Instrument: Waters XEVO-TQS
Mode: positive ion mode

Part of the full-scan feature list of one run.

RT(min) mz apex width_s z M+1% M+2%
15.26 267.809 4.2e6 64 - - -
15.26 180.634 4.2e6 23 - - -
15.26 362.473 4.0e6 14 - - -
15.26 268.065 3.9e6 71 - - -
15.26 267.937 3.9e6 68 - - -
15.26 361.769 3.5e6 36 - - -
15.26 162.073 3.1e6 58 - - -
15.26 250.656 2.6e6 42 - - -
15.26 362.537 2.6e6 26 - - -
15.26 164.121 2.3e6 39 - - -
15.26 326.246 2.2e6 20 - - -
15.26 164.057 2.2e6 39 - - -
15.26 250.784 2.1e6 64 - - -
15.26 279.202 2.0e6 17 - - -
15.26 252.576 1.9e6 61 - - -
15.26 145.176 1.8e6 45 - - -
15.26 162.265 1.6e6 58 - - -
15.26 180.442 1.4e6 23 - - -
15.26 373.738 1.2e6 26 - - -
15.31 178.906 5.7e6 55 - - -
15.31 178.714 5.6e6 52 - - -
15.31 181.018 5.5e6 36 - - -
15.31 179.162 5.3e6 102 - - -
15.31 179.226 4.2e6 49 - - -
15.31 178.586 4.0e6 77 - - -
15.31 180.698 3.9e6 42 - - -
15.31 162.009 3.9e6 42 - - -
15.31 118.357 3.7e6 49 - - -
15.31 161.945 3.5e6 49 - - -
15.31 178.522 3.3e6 49 - - -
15.31 162.137 3.2e6 52 - - -
15.31 161.625 3.1e6 52 - - -
15.31 338.087 2.6e6 52 - - -
15.31 252.640 2.5e6 52 - - -
15.31 458.609 2.3e6 14 - - -
15.31 163.993 2.0e6 39 - - -
15.31 139.927 2.0e6 52 - - -
15.31 163.929 1.9e6 80 - - -
15.31 163.737 1.8e6 39 - - -
15.31 163.801 1.8e6 64 - - -
15.31 117.525 1.7e6 71 - - -
15.31 252.704 1.6e6 61 - - -
15.31 338.279 1.6e6 42 - - -
15.31 192.219 1.6e6 20 - - -
15.31 271.714 1.5e6 26 - - -
15.38 721.798 5.4e6 11 - - -
15.38 458.481 5.2e6 14 - - -
15.38 182.235 5.2e6 20 - - -
15.38 458.033 5.1e6 17 - - -
15.38 458.353 5.1e6 17 - - -
15.38 182.043 5.1e6 14 - - -
15.38 458.161 4.8e6 17 - - -
15.38 458.225 4.8e6 17 - - -
15.38 722.566 4.6e6 11 - - -
15.38 458.417 4.5e6 17 - - -
15.38 722.438 4.5e6 14 - - -
15.38 458.097 4.5e6 20 - - -
15.38 458.289 4.3e6 17 - - -
15.38 181.082 4.1e6 49 - - -
15.38 180.826 3.9e6 36 - - -
15.38 457.969 3.8e6 17 - - -
15.38 457.905 3.7e6 20 - - -
15.38 161.881 3.7e6 58 - - -
15.38 458.545 3.3e6 14 - - -
15.38 250.912 3.0e6 58 - - -
15.38 457.841 2.2e6 33 - - -
15.38 178.458 1.9e6 33 - - -
15.38 268.193 1.8e6 77 - - -
15.38 339.367 1.7e6 36 - - -
15.38 421.806 1.5e6 118 - - -
15.38 388.267 1.5e6 20 - - -
15.43 268.001 3.7e6 80 - - -
15.43 269.794 3.5e6 80 - - -
15.43 486.323 3.3e6 13 - - -
15.43 486.195 3.3e6 16 - - -
15.43 269.666 2.8e6 96 - - -
15.43 486.387 2.8e6 13 - - -
15.43 486.451 2.7e6 16 - - -
15.43 485.939 2.5e6 16 - - -
15.43 337.959 2.4e6 45 - - -
15.43 250.720 2.2e6 83 - - -
15.43 270.242 2.2e6 64 - - -
15.43 367.913 1.9e6 35 - - -
15.43 161.497 1.7e6 55 - - -
15.43 163.865 1.6e6 55 - - -
15.43 368.041 1.5e6 41 - - -
15.43 723.270 1.5e6 17 - - -
15.49 267.873 4.6e6 64 - - -
15.49 178.650 4.3e6 52 - - -
15.49 180.762 4.0e6 33 - - -
15.49 162.201 2.9e6 42 - - -
15.49 514.165 2.8e6 19 - - -
15.49 270.114 2.7e6 68 - - -
15.49 514.101 2.6e6 28 - - -
15.49 514.485 2.3e6 22 - - -
15.49 338.343 2.1e6 45 - - -
15.49 337.895 2.0e6 36 - - -
15.49 368.362 1.8e6 28 - - -
15.49 253.152 1.5e6 26 - - -
15.49 253.088 1.5e6 61 - - -
15.49 179.354 1.4e6 49 - - -
15.49 515.253 1.4e6 19 - - -
15.49 422.254 1.3e6 45 - - -
15.54 269.858 4.6e6 57 - - -
15.54 161.817 3.1e6 49 - - -
15.54 513.973 3.0e6 16 - - -
15.54 514.037 2.9e6 22 - - -
15.54 514.229 2.9e6 19 - - -
15.54 514.357 2.7e6 16 - - -
15.54 514.421 2.5e6 25 - - -
15.54 514.549 2.3e6 22 - - -
15.54 763.273 2.0e6 13 - - -
15.54 367.849 2.0e6 36 - - -
15.54 163.609 1.8e6 58 - - -
15.54 368.169 1.7e6 47 - - -
15.54 485.811 1.6e6 19 - - -
15.54 368.425 1.5e6 44 - - -
15.54 515.189 1.3e6 22 - - -
15.59 338.151 3.2e6 36 - - -
15.59 161.753 2.9e6 74 - - -
15.59 269.730 2.9e6 80 - - -
15.59 514.293 2.6e6 19 - - -
15.59 514.613 2.3e6 19 - - -
15.59 513.909 2.3e6 25 - - -
15.59 269.410 2.2e6 80 - - -
15.59 252.960 1.8e6 71 - - -
15.59 395.052 1.1e6 19 - - -
15.59 795.148 9.9e5 22 - - -
15.64 267.361 1.7e6 68 - - -
15.70 270.050 4.7e6 41 - - -
15.70 368.233 1.8e6 61 - - -
15.70 251.104 1.6e6 64 - - -
15.70 339.559 1.5e6 19 - - -
15.70 421.614 1.0e6 28 - - -
15.75 267.681 4.4e6 68 - - -
15.75 267.745 4.1e6 71 - - -
15.75 267.489 3.5e6 55 - - -
15.75 269.986 3.4e6 71 - - -
15.75 270.178 3.2e6 25 - - -
15.75 358.377 2.4e6 74 - - -
15.75 144.600 2.2e6 30 - - -
15.75 252.512 1.9e6 71 - - -
15.75 252.896 1.7e6 64 - - -
15.75 314.021 1.7e6 64 - - -
15.75 341.799 1.3e6 16 - - -
15.80 269.602 3.1e6 38 - - -
15.80 269.922 3.0e6 71 - - -
15.80 421.870 2.1e6 68 - - -
15.80 394.988 1.8e6 25 - - -
15.80 356.521 1.3e6 22 - - -
15.80 146.904 1.3e6 22 - - -
15.80 356.649 1.2e6 47 - - -
15.80 251.168 1.0e6 19 - - -
15.86 356.841 1.9e6 44 - - -
15.86 341.607 1.7e6 22 - - -
15.86 250.528 1.7e6 61 - - -
15.86 421.678 1.5e6 25 - - -
15.86 313.509 1.4e6 28 - - -
15.86 356.457 1.1e6 28 - - -
15.91 269.346 1.9e6 32 - - -
15.91 367.209 1.3e6 25 - - -
15.96 267.553 4.2e6 71 - - -
15.96 356.905 2.1e6 64 - - -
15.96 394.860 1.3e6 16 - - -
15.96 296.932 9.0e5 16 - - -
16.01 366.761 1.7e6 22 - - -
16.01 356.585 1.3e6 32 - - -
16.12 267.617 3.2e6 93 - - -
16.12 720.966 1.3e6 22 - - -
16.17 314.085 2.1e6 38 - - -
16.23 550.648 2.2e6 22 - - -
16.28 358.441 2.4e6 47 - - -
16.33 796.300 3.6e6 13 - - -
16.33 358.633 3.5e6 47 - - -
16.33 358.505 3.1e6 70 - - -
16.33 550.712 2.5e6 28 - - -
16.33 797.196 2.4e6 13 - - -
16.33 796.748 2.3e6 22 - - -
16.33 363.689 2.0e6 25 - - -
16.38 796.620 4.5e6 13 - - -
16.38 796.428 4.2e6 19 - - -
16.38 796.044 4.0e6 22 - - -
16.38 796.236 3.7e6 28 - - -
16.38 796.108 3.4e6 16 - - -
16.38 796.684 2.8e6 19 - - -
16.44 824.654 5.4e6 16 - - -
16.44 337.255 5.1e6 158 - - -
16.44 824.142 5.0e6 28 - - -
16.44 810.445 4.7e6 28 - - -
16.44 796.172 4.7e6 16 - - -
16.44 810.573 4.7e6 19 - - -
16.44 358.825 4.5e6 54 - - -
16.44 810.061 4.4e6 16 - - -
16.44 810.317 4.4e6 22 - - -
16.44 796.492 4.0e6 16 - - -
16.44 810.125 3.9e6 16 - - -
16.44 810.253 3.8e6 32 - - -
16.44 796.364 3.8e6 16 - - -
16.44 810.701 3.4e6 16 - - -
16.44 550.200 3.1e6 22 - - -
16.44 797.068 2.9e6 13 - - -
16.44 811.021 2.9e6 16 - - -
16.49 824.526 5.5e6 25 - - -
16.49 824.206 5.4e6 28 - - -
16.49 810.189 4.8e6 22 - - -
16.49 825.358 4.6e6 16 - - -
16.49 358.953 4.5e6 47 - - -
16.49 359.081 4.2e6 32 - - -
16.49 824.078 4.1e6 22 - - -
16.49 825.422 3.4e6 16 - - -
16.49 305.316 3.3e6 54 - - -
16.49 824.014 3.3e6 16 - - -
16.49 408.109 3.2e6 13 - - -
16.49 825.294 3.2e6 19 - - -
16.49 407.917 3.1e6 22 - - -
16.54 305.124 5.6e6 206 - - -
16.54 824.718 5.4e6 13 - - -
16.54 824.398 4.9e6 38 - - -
16.54 824.270 4.7e6 22 - - -
16.54 407.661 3.9e6 19 - - -
16.54 334.055 3.8e6 25 - - -
16.54 152.920 3.7e6 35 - - -
16.54 354.024 3.1e6 25 - - -
16.54 200.156 3.1e6 28 - - -
16.54 164.121 2.9e6 25 - - -
16.54 431.855 2.8e6 22 - - -
16.59 358.697 5.0e6 44 - - -
16.59 336.551 4.5e6 63 - - -
16.59 337.319 4.4e6 76 - - -
16.59 358.761 4.3e6 54 - - -
16.59 164.825 4.2e6 47 - - -
16.59 121.622 3.9e6 28 - - -
16.59 278.562 3.6e6 32 - - -
16.59 364.201 3.5e6 44 - - -
16.65 183.643 5.3e6 47 - - -
16.65 359.145 4.2e6 41 - - -
16.65 304.676 4.0e6 25 - - -
16.65 304.740 3.9e6 60 - - -
16.70 101.716 5.2e6 16 - - -
16.70 182.683 4.9e6 76 - - -
16.70 164.697 4.4e6 54 - - -
16.70 434.991 4.4e6 32 - - -
16.70 182.619 4.2e6 98 - - -
16.70 157.465 4.1e6 70 - - -
16.70 165.145 4.1e6 32 - - -
16.70 149.016 3.6e6 28 - - -
16.70 181.595 3.4e6 85 - - -
16.70 149.144 3.1e6 16 - - -
16.75 141.911 5.8e6 101 - - -
16.75 180.506 5.7e6 82 - - -
16.75 183.707 5.1e6 82 - - -
16.75 102.164 4.9e6 57 - - -
16.75 363.817 4.2e6 35 - - -
16.75 200.924 4.0e6 57 - - -
16.75 153.880 3.3e6 35 - - -
16.75 336.487 3.2e6 32 - - -
16.75 408.045 3.1e6 32 - - -
16.75 140.887 3.0e6 32 - - -
16.75 217.117 2.8e6 22 - - -
16.75 309.925 2.7e6 22 - - -
16.81 138.519 4.9e6 51 - - -
16.81 200.732 4.5e6 60 - - -
16.81 358.889 4.4e6 60 - - -
16.81 347.048 4.3e6 28 - - -
16.81 225.566 3.7e6 22 - - -
16.81 363.625 3.6e6 63 - - -
16.81 183.515 3.4e6 41 - - -
16.86 102.100 4.9e6 35 - - -
16.86 201.884 3.8e6 32 - - -
16.86 153.112 3.7e6 32 - - -
16.86 191.003 3.3e6 32 - - -
16.86 246.752 3.0e6 28 - - -
16.91 101.972 5.0e6 60 - - -
16.91 138.583 4.7e6 76 - - -
16.91 158.297 4.6e6 32 - - -
16.91 165.209 4.2e6 51 - - -
16.91 391.019 3.9e6 51 - - -
16.91 359.017 3.8e6 54 - - -
16.91 165.593 3.6e6 19 - - -
16.91 101.588 3.4e6 32 - - -
16.96 183.579 5.4e6 44 - - -
16.96 338.471 5.0e6 57 - - -
16.96 101.844 4.9e6 47 - - -
16.96 98.004 4.8e6 51 - - -
16.96 313.061 4.7e6 28 - - -
16.96 333.927 3.9e6 16 - - -
16.96 216.989 2.8e6 16 - - -
17.02 182.811 5.6e6 123 - - -
17.02 337.767 5.6e6 60 - - -
17.02 140.311 4.7e6 47 - - -
17.02 339.175 4.1e6 25 - - -
17.02 148.824 3.8e6 70 - - -
17.02 354.088 3.7e6 22 - - -
17.02 97.684 3.6e6 25 - - -
17.02 338.535 3.4e6 19 - - -
17.07 336.679 5.6e6 136 - - -
17.07 102.036 5.5e6 79 - - -
17.07 337.703 4.6e6 70 - - -
17.07 184.795 4.4e6 38 - - -
17.07 142.167 3.9e6 44 - - -
17.07 185.051 3.7e6 73 - - -
17.07 81.811 3.4e6 47 - - -
17.07 166.681 3.1e6 28 - - -
17.07 228.126 3.0e6 44 - - -
17.12 200.988 4.5e6 95 - - -
17.12 98.196 4.0e6 41 - - -
17.12 164.633 4.0e6 44 - - -
17.12 153.048 3.9e6 38 - - -
17.12 170.778 3.4e6 41 - - -
17.12 170.842 3.4e6 22 - - -
17.12 201.756 3.2e6 35 - - -
17.12 125.846 3.2e6 28 - - -
17.17 125.974 4.1e6 44 - - -
17.17 144.408 4.0e6 54 - - -
17.17 164.761 3.7e6 79 - - -
17.17 171.226 3.2e6 25 - - -
17.17 191.067 3.0e6 38 - - -
17.23 364.137 4.5e6 57 - - -
17.23 190.939 4.1e6 95 - - -
17.23 201.180 3.2e6 44 - - -
17.28 139.287 4.2e6 22 - - -
17.28 361.385 4.1e6 28 - - -
17.28 101.908 4.1e6 60 - - -
17.28 123.094 3.6e6 44 - - -
17.28 200.028 3.4e6 35 - - -
17.28 276.002 3.1e6 22 - - -
17.33 201.052 4.6e6 89 - - -
17.33 141.847 4.5e6 111 - - -
17.33 125.910 4.1e6 35 - - -
17.33 152.088 4.0e6 32 - - -
17.33 246.752 3.8e6 60 - - -
17.33 167.193 3.4e6 38 - - -
17.33 164.889 3.4e6 66 - - -
17.33 141.591 3.3e6 44 - - -
17.39 200.668 5.4e6 51 - - -
17.39 183.195 5.3e6 85 - - -
17.39 101.780 4.1e6 60 - - -
17.39 166.937 3.8e6 44 - - -
17.39 148.760 3.8e6 73 - - -
17.39 202.268 3.6e6 28 - - -
17.39 127.190 3.6e6 44 - - -
17.39 167.001 3.6e6 22 - - -
17.39 125.334 3.3e6 35 - - -
17.39 246.624 3.1e6 35 - - -
17.44 279.330 3.7e6 54 - - -
17.44 227.998 2.9e6 22 - - -
17.49 246.944 4.3e6 70 - - -
17.54 146.520 4.6e6 108 - - -
17.54 183.643 4.2e6 25 - - -
17.54 364.201 4.2e6 19 - - -
17.54 126.038 4.1e6 41 - - -
17.54 190.811 3.8e6 25 - - -
17.54 166.745 3.5e6 22 - - -
17.54 354.152 3.4e6 22 - - -
17.54 149.592 3.2e6 22 - - -
17.60 141.975 5.7e6 117 - - -
17.60 200.796 4.9e6 79 - - -
17.60 141.783 4.8e6 76 - - -
17.60 200.860 4.4e6 111 - - -
17.60 353.960 4.0e6 63 - - -
17.65 201.116 5.0e6 108 - - -
17.65 142.103 4.6e6 108 - - -
17.65 364.137 4.3e6 22 - - -
17.65 166.233 4.0e6 127 - - -
17.65 183.259 3.7e6 92 - - -
17.70 209.949 5.1e6 32 - - -
17.70 201.884 5.0e6 19 - - -
17.70 148.696 4.6e6 82 - - -
17.70 140.951 4.0e6 82 - - -
17.70 314.085 3.6e6 19 - - -
17.70 102.100 3.4e6 28 - - -
17.70 151.896 3.2e6 32 - - -
17.75 246.880 5.3e6 146 - - -
17.75 304.548 4.8e6 149 - - -
17.75 304.740 4.1e6 89 - - -
17.75 200.924 4.0e6 25 - - -
17.75 363.689 4.0e6 79 - - -
17.75 247.200 3.5e6 82 - - -
17.75 223.774 3.1e6 28 - - -
17.81 353.896 4.5e6 54 - - -
17.81 274.594 4.3e6 95 - - -
17.81 191.003 4.2e6 54 - - -
17.81 199.324 4.1e6 54 - - -
17.81 275.874 3.7e6 35 - - -
17.81 141.143 3.1e6 32 - - -
17.86 209.821 4.3e6 16 - - -
17.86 152.792 4.3e6 57 - - -
17.86 125.846 3.9e6 35 - - -
17.86 151.768 3.5e6 32 - - -
17.86 333.863 3.5e6 13 - - -
17.86 225.502 3.4e6 22 - - -
17.91 167.193 3.6e6 25 - - -
17.91 185.179 3.3e6 32 - - -
17.91 260.833 3.1e6 35 - - -
17.97 149.016 4.4e6 38 - - -
17.97 170.842 3.8e6 28 - - -
18.02 101.908 5.1e6 28 - - -
18.02 354.088 4.3e6 38 - - -
18.02 152.856 4.0e6 35 - - -
18.02 171.162 4.0e6 57 - - -
